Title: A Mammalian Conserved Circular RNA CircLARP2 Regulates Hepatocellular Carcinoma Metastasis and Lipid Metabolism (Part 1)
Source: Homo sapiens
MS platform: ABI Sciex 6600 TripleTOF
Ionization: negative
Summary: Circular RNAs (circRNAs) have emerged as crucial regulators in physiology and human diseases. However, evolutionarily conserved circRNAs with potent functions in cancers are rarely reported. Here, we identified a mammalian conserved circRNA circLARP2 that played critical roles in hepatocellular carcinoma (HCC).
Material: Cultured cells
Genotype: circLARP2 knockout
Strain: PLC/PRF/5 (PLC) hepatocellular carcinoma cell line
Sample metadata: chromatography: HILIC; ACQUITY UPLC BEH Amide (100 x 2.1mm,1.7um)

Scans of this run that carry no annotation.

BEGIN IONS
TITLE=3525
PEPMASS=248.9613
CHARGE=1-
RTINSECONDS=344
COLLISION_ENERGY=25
112.9849 100
180.9121 13
180.9237 6
END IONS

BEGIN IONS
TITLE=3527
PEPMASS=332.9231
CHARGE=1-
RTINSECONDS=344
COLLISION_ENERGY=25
112.9849 100
174.9569 12
180.9736 10
196.8877 7
264.9353 6
265.1485 24
286.9573 6
END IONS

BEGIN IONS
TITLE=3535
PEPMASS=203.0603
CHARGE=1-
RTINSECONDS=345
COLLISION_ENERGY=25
114.9383 7
118.9656 10
156.9995 7
158.9973 4
161.0129 100
203.0601 25
END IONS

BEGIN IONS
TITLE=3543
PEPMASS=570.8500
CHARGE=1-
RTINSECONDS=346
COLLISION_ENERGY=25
134.8497 7
174.9562 32
290.7951 7
304.9147 100
434.8761 28
END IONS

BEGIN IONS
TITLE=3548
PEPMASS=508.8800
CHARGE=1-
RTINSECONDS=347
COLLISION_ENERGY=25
174.9559 45
214.1967 8
304.9149 100
END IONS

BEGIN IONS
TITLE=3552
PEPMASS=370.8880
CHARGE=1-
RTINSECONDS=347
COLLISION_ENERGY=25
139.0221 10
150.0227 9
166.9242 100
174.7845 10
174.9556 59
216.0899 18
234.9144 18
END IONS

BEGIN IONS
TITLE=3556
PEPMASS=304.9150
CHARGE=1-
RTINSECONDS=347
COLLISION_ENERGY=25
146.9607 17
174.9559 100
END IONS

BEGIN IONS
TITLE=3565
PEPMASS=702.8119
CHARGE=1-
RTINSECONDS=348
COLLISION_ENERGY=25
112.9849 100
217.9269 39
278.9148 47
294.8873 92
304.9159 87
414.8926 38
END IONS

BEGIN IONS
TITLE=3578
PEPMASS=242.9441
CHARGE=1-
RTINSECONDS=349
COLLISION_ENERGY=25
146.9607 26
174.9558 100
END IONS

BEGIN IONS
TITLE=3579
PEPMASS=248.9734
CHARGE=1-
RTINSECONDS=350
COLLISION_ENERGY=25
112.9849 100
180.9122 13
180.9237 6
248.9738 70
END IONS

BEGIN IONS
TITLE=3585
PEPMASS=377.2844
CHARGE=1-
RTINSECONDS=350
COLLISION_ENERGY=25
104.9533 100
112.9847 48
126.0899 32
172.9410 41
END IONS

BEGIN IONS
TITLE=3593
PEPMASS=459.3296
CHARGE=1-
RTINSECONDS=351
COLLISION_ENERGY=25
76.0380 6
112.9856 6
174.9554 12
254.9179 12
459.3281 100
END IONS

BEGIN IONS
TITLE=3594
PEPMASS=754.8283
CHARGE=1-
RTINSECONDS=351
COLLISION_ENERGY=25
112.9849 83
196.0882 38
202.0013 37
276.7320 43
278.9156 82
346.9038 45
374.0534 38
404.4298 45
414.8906 100
END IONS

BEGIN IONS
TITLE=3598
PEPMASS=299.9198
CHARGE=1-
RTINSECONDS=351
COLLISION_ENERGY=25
183.9133 29
187.9423 100
221.9018 31
231.9330 46
END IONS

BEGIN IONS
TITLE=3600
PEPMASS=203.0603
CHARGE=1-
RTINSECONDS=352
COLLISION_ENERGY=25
114.9378 7
118.9657 11
156.9990 5
161.0129 100
203.0603 21
END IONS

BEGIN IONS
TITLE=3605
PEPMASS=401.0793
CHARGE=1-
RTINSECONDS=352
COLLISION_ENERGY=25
112.9849 100
120.9771 9
128.9734 10
174.9565 12
180.9727 10
196.8869 12
213.8954 19
248.9057 18
264.8725 10
264.9393 14
301.9471 11
313.0991 16
331.1110 50
357.0893 38
END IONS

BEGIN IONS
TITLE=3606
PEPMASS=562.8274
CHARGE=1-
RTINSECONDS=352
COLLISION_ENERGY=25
112.9850 85
167.0495 43
174.9561 55
213.9888 99
214.0114 87
274.9060 61
301.9067 100
400.8723 50
544.4328 53
END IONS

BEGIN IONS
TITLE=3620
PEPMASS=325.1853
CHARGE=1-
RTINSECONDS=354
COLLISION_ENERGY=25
104.9526 6
108.9231 5
126.9043 11
142.9808 4
146.9616 8
155.0573 4
174.9558 12
189.0080 32
189.9327 5
217.9268 4
325.1846 100
END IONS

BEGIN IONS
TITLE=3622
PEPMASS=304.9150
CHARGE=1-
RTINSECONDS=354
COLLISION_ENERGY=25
146.9608 16
174.9559 100
END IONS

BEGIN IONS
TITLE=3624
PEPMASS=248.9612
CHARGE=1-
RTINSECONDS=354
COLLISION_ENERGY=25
112.9849 100
180.9120 12
180.9236 7
END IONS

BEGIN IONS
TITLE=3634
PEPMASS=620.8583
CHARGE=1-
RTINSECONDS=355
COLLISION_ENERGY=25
80.9931 31
217.1083 29
241.2181 27
280.9215 100
348.9101 99
416.8964 57
453.4850 26
END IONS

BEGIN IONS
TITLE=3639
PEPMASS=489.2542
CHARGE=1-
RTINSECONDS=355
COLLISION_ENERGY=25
107.9018 9
148.9565 49
149.1237 9
174.9558 23
216.0053 19
216.9441 100
284.9317 89
308.9372 9
359.1547 56
427.2186 40
443.2499 30
END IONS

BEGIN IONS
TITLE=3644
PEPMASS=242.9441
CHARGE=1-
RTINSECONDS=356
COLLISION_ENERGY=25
146.9607 28
174.9558 100
END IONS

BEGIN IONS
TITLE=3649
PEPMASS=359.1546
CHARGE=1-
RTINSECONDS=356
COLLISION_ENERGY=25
78.1073 1
142.8709 1
143.9699 1
154.8978 3
164.9271 3
174.9565 3
301.9044 2
359.1549 100
END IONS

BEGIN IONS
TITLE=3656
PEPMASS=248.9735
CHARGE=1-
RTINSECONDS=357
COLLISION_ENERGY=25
112.9849 100
180.9118 11
180.9228 6
248.9739 81
END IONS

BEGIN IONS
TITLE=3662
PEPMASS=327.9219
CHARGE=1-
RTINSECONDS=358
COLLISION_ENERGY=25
104.9013 4
138.0775 5
156.0780 5
163.9505 6
174.9561 5
191.9463 100
213.9151 16
230.9102 6
281.8560 5
301.9047 8
END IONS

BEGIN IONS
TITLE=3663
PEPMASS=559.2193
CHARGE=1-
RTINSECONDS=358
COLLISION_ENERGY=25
112.9850 6
174.9563 10
214.7641 18
218.9495 7
286.9379 15
380.9179 6
402.7188 6
487.0065 6
559.2192 100
END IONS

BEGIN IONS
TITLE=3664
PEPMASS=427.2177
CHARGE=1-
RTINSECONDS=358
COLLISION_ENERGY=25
112.9848 5
138.8342 2
154.8974 3
158.8566 2
174.9553 5
222.9600 4
228.8168 2
427.2170 100
END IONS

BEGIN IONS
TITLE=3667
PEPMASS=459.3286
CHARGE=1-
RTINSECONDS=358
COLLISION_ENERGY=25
137.8304 4
174.9557 9
215.9891 4
216.0101 6
254.9229 8
322.9037 6
322.9451 5
459.3308 100
END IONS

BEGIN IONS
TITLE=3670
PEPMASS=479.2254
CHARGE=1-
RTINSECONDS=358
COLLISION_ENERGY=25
112.9851 14
114.0288 12
206.9162 31
274.9043 100
301.9439 17
311.9604 14
342.8912 19
END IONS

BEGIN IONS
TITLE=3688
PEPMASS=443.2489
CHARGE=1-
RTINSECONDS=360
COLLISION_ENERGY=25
359.1548 100
427.2176 54
443.2487 12
END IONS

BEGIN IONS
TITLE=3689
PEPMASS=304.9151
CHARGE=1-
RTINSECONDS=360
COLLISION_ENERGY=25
146.9608 16
174.9559 100
END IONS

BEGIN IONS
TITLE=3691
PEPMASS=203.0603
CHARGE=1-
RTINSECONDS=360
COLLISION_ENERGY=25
114.9379 6
118.9655 10
156.9989 7
158.9976 5
161.0129 100
203.0605 22
END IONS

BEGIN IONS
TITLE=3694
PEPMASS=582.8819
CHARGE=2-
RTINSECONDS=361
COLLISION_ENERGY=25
99.4716 6
111.0537 6
145.8713 6
154.0388 6
162.6724 6
174.9556 71
181.5641 5
214.2003 18
242.9439 100
310.8720 8
310.9319 40
378.8625 16
378.9199 9
446.8455 9
704.1160 8
917.4012 7
END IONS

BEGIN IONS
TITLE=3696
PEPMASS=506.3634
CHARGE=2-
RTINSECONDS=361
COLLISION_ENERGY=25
103.3771 3
174.9569 3
196.0383 8
213.7836 4
213.8063 5
218.9781 3
234.9124 4
237.4345 3
278.5378 3
331.1964 3
506.3635 100
570.7427 3
END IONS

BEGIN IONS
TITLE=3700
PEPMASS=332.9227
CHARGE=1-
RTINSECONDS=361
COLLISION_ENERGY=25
112.9849 100
119.0123 4
135.0917 5
162.1663 5
174.9562 10
180.9724 8
196.8870 7
204.9913 5
214.1809 16
223.9303 4
248.8723 4
248.9022 7
264.9363 5
265.1480 21
301.9509 5
307.0246 4
END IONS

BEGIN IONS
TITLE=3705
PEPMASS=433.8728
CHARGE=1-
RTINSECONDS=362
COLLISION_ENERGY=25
93.0396 20
165.1334 19
174.9563 100
238.0167 19
362.7471 22
END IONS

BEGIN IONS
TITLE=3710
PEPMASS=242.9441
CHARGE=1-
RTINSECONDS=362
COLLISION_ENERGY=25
146.9607 28
174.9559 100
END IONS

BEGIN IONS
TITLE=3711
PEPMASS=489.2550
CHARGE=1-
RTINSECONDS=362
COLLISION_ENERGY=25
129.9279 8
148.9565 36
174.9558 19
214.7797 23
216.9446 93
284.9342 100
352.9221 13
359.1549 66
403.6773 9
427.2201 41
443.2502 31
END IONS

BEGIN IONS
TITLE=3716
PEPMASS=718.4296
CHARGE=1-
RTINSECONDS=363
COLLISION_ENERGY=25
112.9851 100
118.9636 16
174.9557 40
213.7544 26
213.7765 33
242.9449 76
310.9328 28
END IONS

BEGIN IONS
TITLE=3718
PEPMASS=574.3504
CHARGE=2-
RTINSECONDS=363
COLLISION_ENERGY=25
200.2699 15
213.7756 33
213.7991 35
368.6559 16
506.3633 100
523.4772 19
1038.6177 16
END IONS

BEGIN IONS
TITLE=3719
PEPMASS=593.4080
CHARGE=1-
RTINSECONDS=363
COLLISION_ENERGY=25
88.0992 45
102.1227 61
217.9387 64
235.7352 48
321.9066 100
388.8873 49
END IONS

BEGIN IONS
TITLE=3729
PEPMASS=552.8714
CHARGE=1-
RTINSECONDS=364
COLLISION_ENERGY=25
80.0702 19
86.0502 23
102.9395 21
112.9856 23
212.9348 27
215.1720 44
280.9223 100
348.9097 81
396.1626 23
472.3948 24
END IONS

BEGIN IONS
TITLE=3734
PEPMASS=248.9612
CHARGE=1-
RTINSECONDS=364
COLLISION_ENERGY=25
112.9849 100
180.9121 12
180.9233 5
END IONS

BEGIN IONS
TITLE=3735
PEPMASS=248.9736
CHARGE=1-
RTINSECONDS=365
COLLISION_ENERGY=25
112.9849 100
180.9119 11
180.9228 5
248.9739 79
END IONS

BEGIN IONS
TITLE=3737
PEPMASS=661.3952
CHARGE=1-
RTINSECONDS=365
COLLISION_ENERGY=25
75.9187 12
112.9849 100
195.8938 14
218.2362 13
284.0032 14
483.8381 15
530.7894 14
END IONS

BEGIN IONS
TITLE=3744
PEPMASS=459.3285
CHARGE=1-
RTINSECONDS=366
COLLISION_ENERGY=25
149.8341 4
170.1349 3
174.9574 6
195.9807 4
254.9229 6
459.3295 100
END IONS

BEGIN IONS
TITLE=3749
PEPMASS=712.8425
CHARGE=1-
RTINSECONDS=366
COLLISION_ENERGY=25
112.9849 11
135.8469 8
174.9566 12
214.9982 18
238.1920 9
304.9142 100
372.9040 15
454.7012 9
634.5097 8
END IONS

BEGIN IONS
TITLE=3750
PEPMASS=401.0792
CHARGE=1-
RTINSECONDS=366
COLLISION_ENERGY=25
86.1201 9
99.8732 10
112.9849 100
174.9566 14
180.9728 17
216.0792 12
248.9050 18
264.8755 20
264.9408 21
313.0986 30
331.1105 44
357.0909 25
END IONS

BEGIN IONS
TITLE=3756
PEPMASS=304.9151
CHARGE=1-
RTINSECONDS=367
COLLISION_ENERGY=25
146.9608 16
174.9559 100
END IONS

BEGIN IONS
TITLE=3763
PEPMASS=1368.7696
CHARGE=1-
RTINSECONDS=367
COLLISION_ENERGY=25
87.0079 95
95.9080 55
102.9558 58
290.0904 100
437.0668 60
944.8849 77
END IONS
